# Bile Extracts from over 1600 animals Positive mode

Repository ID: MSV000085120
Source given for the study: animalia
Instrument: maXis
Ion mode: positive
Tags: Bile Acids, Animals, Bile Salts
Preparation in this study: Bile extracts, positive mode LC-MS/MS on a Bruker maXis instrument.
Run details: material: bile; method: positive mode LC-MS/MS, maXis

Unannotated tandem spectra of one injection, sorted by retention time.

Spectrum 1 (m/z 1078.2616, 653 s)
1078.270 999
804.554 755
805.562 405
745.475 312
806.564 252
621.489 153
746.492 151
778.540 148
146.988 144
779.537 127
872.537 109
362.933 100
719.454 98
226.948 95

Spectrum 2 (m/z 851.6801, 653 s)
851.681 999
146.986 413
720.461 237
779.538 229
780.538 162
721.437 142
574.492 113
596.465 104
781.536 85
226.953 82
597.452 82
575.495 67
779.453 67
722.479 59

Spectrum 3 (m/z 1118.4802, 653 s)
778.540 999
779.543 514
778.470 261
719.449 195
846.519 173
719.483 159
719.411 146
226.951 117
850.687 115
804.557 110
805.576 98
780.450 79
780.570 70
779.428 70

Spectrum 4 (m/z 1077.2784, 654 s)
804.549 999
1077.264 463
805.540 341
778.533 221
146.986 186
745.478 175
621.483 144
806.530 136
356.064 129
869.694 109
359.026 98
745.399 88
746.470 87
355.054 77

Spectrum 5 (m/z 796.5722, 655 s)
184.073 999
100.117 492
662.610 404
660.592 372
146.989 274
661.601 256
662.566 209
615.490 208
146.972 182
739.495 143
737.466 138
615.451 114
543.496 110
740.509 101

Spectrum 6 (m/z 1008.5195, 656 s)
804.563 999
805.557 349
745.474 292
146.982 218
621.484 212
868.683 195
805.486 171
869.669 149
778.533 145
622.496 126
870.678 116
806.540 113
746.486 105
747.480 91

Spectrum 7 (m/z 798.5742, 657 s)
184.074 999
146.986 425
663.617 180
662.603 159
619.459 139
100.116 136
660.566 134
739.490 131
198.090 123
615.491 115
743.463 111
613.471 100
185.080 99
661.595 86

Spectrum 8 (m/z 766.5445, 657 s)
184.074 999
146.984 799
226.949 272
630.568 209
583.476 163
595.473 137
582.460 117
184.022 103
561.494 97
158.954 93
146.937 91
148.005 89
581.434 84
633.567 84

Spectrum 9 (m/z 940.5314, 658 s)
804.557 999
146.983 740
805.562 699
745.476 647
621.487 639
622.490 448
868.691 375
869.696 276
746.484 275
804.465 178
599.510 144
806.553 108
743.469 101
623.499 100

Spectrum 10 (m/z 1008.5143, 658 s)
804.555 999
805.559 419
146.987 264
745.470 237
778.539 186
621.486 173
804.459 168
622.484 165
746.492 164
806.535 111
869.691 104
802.535 85
599.502 68
805.434 65

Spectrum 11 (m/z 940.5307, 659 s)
804.548 999
146.983 683
805.561 474
621.481 450
745.478 443
622.490 275
868.689 181
599.478 168
746.456 159
806.559 129
869.661 123
778.534 101
805.448 96
226.954 90

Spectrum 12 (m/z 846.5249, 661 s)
778.537 999
146.983 767
595.470 673
719.460 590
779.534 400
596.466 254
720.458 225
573.480 165
780.545 123
574.491 111
597.480 81
596.402 73
779.441 69
721.460 63

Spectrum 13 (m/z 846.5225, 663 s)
778.533 999
146.984 834
719.459 587
595.471 573
779.537 351
596.471 310
720.467 284
573.486 218
780.541 106
721.460 92
574.488 77
164.990 75
597.482 73
573.406 47

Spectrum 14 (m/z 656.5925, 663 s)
656.596 999
656.410 48

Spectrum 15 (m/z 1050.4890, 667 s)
778.536 999
779.542 560
719.463 264
146.983 209
804.553 153
720.458 150
595.474 135
596.471 128
780.521 111
421.232 94
805.550 91
573.498 77
828.526 76
779.346 70

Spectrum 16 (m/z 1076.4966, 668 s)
804.540 999
805.556 733
778.533 289
621.488 279
745.491 240
746.479 222
146.983 168
806.565 149
745.423 139
779.528 133
595.468 125
872.541 122
226.954 104
805.439 97

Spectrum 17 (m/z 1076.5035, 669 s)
804.547 999
805.558 695
745.486 334
621.483 295
146.985 279
778.534 220
779.549 164
872.518 146
719.467 145
806.564 130
622.507 110
802.543 101
746.460 97
778.473 86

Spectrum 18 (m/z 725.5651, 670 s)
656.595 999
657.604 502
542.484 327
543.494 212
666.490 170
146.978 163
666.442 144
685.428 132
656.490 131
658.615 129
658.571 125
184.067 97
667.427 75
660.568 66

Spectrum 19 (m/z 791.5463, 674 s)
184.075 999
146.984 518
778.538 501
595.470 221
621.484 189
719.473 176
745.477 168
779.542 165
656.597 150
607.471 112
725.564 97
596.470 95
720.465 87
622.475 86

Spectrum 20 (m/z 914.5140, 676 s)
778.537 999
779.544 517
146.984 470
719.465 440
595.470 413
596.468 239
720.464 226
780.546 142
573.486 135
574.489 85
721.474 72
804.542 67
226.954 66
779.427 52

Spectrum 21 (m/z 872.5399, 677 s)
804.550 999
621.488 809
146.984 798
745.479 700
805.553 486
622.486 331
599.508 253
746.475 252
806.553 131
600.507 87
747.490 83
623.487 76
164.995 71
623.447 53

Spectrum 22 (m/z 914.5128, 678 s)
778.536 999
595.470 543
146.985 517
779.546 477
719.461 467
596.467 219
573.485 180
720.472 149
780.538 117
719.364 71
721.440 70
804.542 63
778.383 62
595.354 55

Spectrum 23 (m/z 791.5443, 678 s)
184.074 999
146.983 576
778.536 535
595.464 329
719.458 278
745.482 267
779.558 215
621.479 198
746.492 170
779.513 162
725.564 161
720.463 159
791.543 145
607.469 132

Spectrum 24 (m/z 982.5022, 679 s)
778.534 999
779.535 470
719.468 335
595.472 276
146.986 195
720.469 168
226.955 113
596.463 107
780.540 104
804.557 83
573.491 77
778.387 68
779.446 67
805.526 54

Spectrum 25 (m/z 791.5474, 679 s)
184.074 999
778.529 379
146.986 352
779.541 259
719.452 214
595.471 209
745.481 157
720.461 137
621.484 135
780.552 131
608.487 108
746.473 104
745.417 94
607.476 92

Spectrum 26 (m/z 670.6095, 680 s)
670.605 999
312.305 55
668.582 38
485.365 30

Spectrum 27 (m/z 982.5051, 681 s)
778.540 999
779.541 562
719.462 303
595.463 204
780.532 170
146.985 169
226.954 165
720.468 136
804.561 129
596.477 86
721.471 61
597.478 60
846.522 60
719.400 59

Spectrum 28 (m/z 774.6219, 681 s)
595.468 999
146.983 875
719.463 469
573.483 325
706.632 165
184.074 127
596.472 109
720.473 60
707.640 57
463.222 49
239.237 44
441.235 43

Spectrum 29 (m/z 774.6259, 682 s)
146.985 999
595.472 960
719.463 581
573.487 401
706.640 147
184.074 145
596.480 90
707.638 74
720.464 66
463.224 60
574.500 56
164.995 52

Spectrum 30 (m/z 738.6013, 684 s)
670.613 999
671.613 568
146.982 187
557.453 156
672.618 112
681.455 80
535.467 73
674.619 51
670.456 50
536.484 49

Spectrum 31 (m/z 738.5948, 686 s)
670.609 999
671.612 548
146.983 128
672.605 109
535.464 96
557.441 96
681.446 93
184.075 62

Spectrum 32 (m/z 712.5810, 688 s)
644.589 999
645.596 339
646.591 166
644.406 46
645.391 40

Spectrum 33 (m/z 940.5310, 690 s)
804.548 999
146.984 603
621.479 570
805.557 490
745.479 465
226.948 299
622.479 290
746.475 191
599.502 132
621.391 120
158.964 113
806.574 89
600.495 82
670.614 80

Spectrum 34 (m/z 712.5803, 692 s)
644.594 999
645.594 390
646.596 137

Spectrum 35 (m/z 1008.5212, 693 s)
804.548 999
805.557 660
146.983 346
745.484 268
226.950 223
621.487 151
745.426 117
746.475 112
621.425 97
872.556 96
804.407 78
158.965 75
747.480 73
294.946 66

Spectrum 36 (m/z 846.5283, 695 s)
778.537 999
146.985 904
595.468 737
719.469 581
779.541 371
596.470 283
720.467 237
573.488 234
158.966 125
226.953 119
780.545 87
644.601 80
597.474 73
164.997 70

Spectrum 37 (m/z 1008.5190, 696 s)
804.565 999
805.560 510
745.479 504
805.526 420
226.953 311
146.982 306
621.490 256
746.491 192
806.572 119
622.475 118
872.523 88
599.500 87
805.431 79
778.539 60

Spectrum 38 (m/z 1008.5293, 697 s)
804.560 999
805.562 360
745.485 237
146.984 208
621.493 188
746.473 173
806.554 170
226.951 112
804.440 81
747.506 74
778.521 71
622.497 66
146.958 62
622.451 59

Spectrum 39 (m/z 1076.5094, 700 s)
804.551 999
805.546 404
146.984 263
621.481 218
745.476 179
778.546 148
746.489 136
806.558 118
622.476 88
621.424 79
226.954 76
805.446 74
778.502 70
872.573 69

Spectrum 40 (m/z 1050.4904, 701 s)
778.530 999
779.530 556
719.442 306
146.980 282
780.557 208
595.444 206
226.950 200
720.461 179
804.539 152
745.467 114
719.288 109
846.526 95
430.911 81
745.512 78

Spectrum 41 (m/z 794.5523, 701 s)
184.074 999
146.982 731
621.483 205
595.472 205
596.469 158
198.089 144
778.538 142
719.455 126
745.476 118
622.482 113
573.463 100
615.484 78
599.511 76
720.460 74

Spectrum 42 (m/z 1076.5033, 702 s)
804.553 999
805.549 447
745.477 243
146.986 189
621.471 153
806.545 127
779.526 92
226.953 88
746.494 85
872.546 81
778.503 78
804.409 70
805.355 60
623.509 46

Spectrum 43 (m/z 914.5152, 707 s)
778.537 999
146.984 584
779.538 540
719.467 511
595.468 476
720.475 245
596.474 196
720.439 146
573.479 139
780.530 134
719.382 95
779.455 77
158.968 69
778.335 63

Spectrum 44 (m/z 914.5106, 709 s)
778.533 999
146.985 537
779.540 534
595.470 523
719.463 513
780.549 172
720.472 170
596.465 145
573.491 121
804.551 62
779.439 56
574.501 53
574.467 49
164.994 44

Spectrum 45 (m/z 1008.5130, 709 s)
804.545 999
805.558 483
621.491 279
745.479 274
146.983 182
746.485 154
622.487 137
806.545 118
805.467 106
778.546 96
778.521 78
599.519 59
621.391 57
623.486 55

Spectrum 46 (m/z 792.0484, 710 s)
184.074 999
146.984 621
778.540 397
595.472 315
621.488 280
719.463 275
779.541 250
745.473 143
746.475 121
733.477 113
596.479 106
609.475 105
573.485 100
720.459 99

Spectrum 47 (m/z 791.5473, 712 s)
184.075 999
146.984 542
778.539 488
779.533 356
621.491 341
719.473 300
745.475 276
595.469 200
746.480 170
733.478 153
622.489 121
609.488 107
782.587 107
720.474 104

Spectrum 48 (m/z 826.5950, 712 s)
146.984 999
645.487 859
643.527 839
767.525 620
769.485 350
644.533 347
826.595 341
641.512 341
647.498 322
646.493 311
768.520 274
642.515 192
765.507 182
770.490 181

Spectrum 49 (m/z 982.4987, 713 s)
778.535 999
719.465 362
779.537 353
146.983 274
595.474 265
720.465 158
780.552 143
573.477 115
846.525 102
596.479 91
804.532 88
596.428 72
778.412 62
779.421 56

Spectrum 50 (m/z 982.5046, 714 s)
778.536 999
779.537 362
719.472 258
595.470 220
146.984 212
720.471 150
596.468 118
804.554 106
780.565 83
780.525 73
573.490 71
780.478 71
720.409 49
780.439 44

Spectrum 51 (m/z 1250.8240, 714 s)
804.551 999
778.542 735
805.559 668
779.562 299
779.531 250
804.475 239
806.560 201
846.546 159
846.512 147
830.571 131
780.541 130
778.463 128
804.376 115
872.527 107

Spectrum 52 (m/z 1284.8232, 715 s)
804.554 999
778.545 467
805.551 434
779.542 273
804.479 248
872.548 225
806.555 192
873.536 172
778.453 139
806.499 122
846.509 96
779.426 96
766.534 90
826.580 87

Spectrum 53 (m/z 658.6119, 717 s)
658.614 999
658.495 129

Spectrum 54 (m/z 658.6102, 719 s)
658.608 999
656.398 17

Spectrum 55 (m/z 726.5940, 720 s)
658.603 999
184.076 544
659.613 525
542.487 505
666.492 163
660.633 140
146.980 126
658.488 116
543.497 102
667.498 75
666.425 70
685.414 66
523.432 48
521.504 47

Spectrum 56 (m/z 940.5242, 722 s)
804.549 999
146.982 623
745.472 589
621.479 583
805.552 504
622.490 383
746.484 270
806.564 152
806.492 85
747.486 82
599.496 79
778.527 61
313.272 54
745.382 49

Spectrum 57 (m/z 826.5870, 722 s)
146.983 999
643.526 957
645.487 686
767.518 638
647.496 502
826.585 390
769.477 378
768.517 355
644.529 349
641.505 303
646.486 250
765.505 230
771.492 229
642.501 163

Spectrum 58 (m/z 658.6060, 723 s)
658.606 999
278.282 11
640.573 9
655.603 7

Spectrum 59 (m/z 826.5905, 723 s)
643.525 999
146.982 965
767.517 861
645.486 551
644.526 469
826.590 446
647.498 423
769.474 350
768.521 318
641.509 306
765.503 302
646.482 277
771.488 258
766.499 191

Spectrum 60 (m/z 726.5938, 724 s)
658.606 999
659.609 414
184.071 358
542.486 206
666.479 152
543.484 130
146.981 114
660.602 102
184.042 74
667.485 56
659.457 54
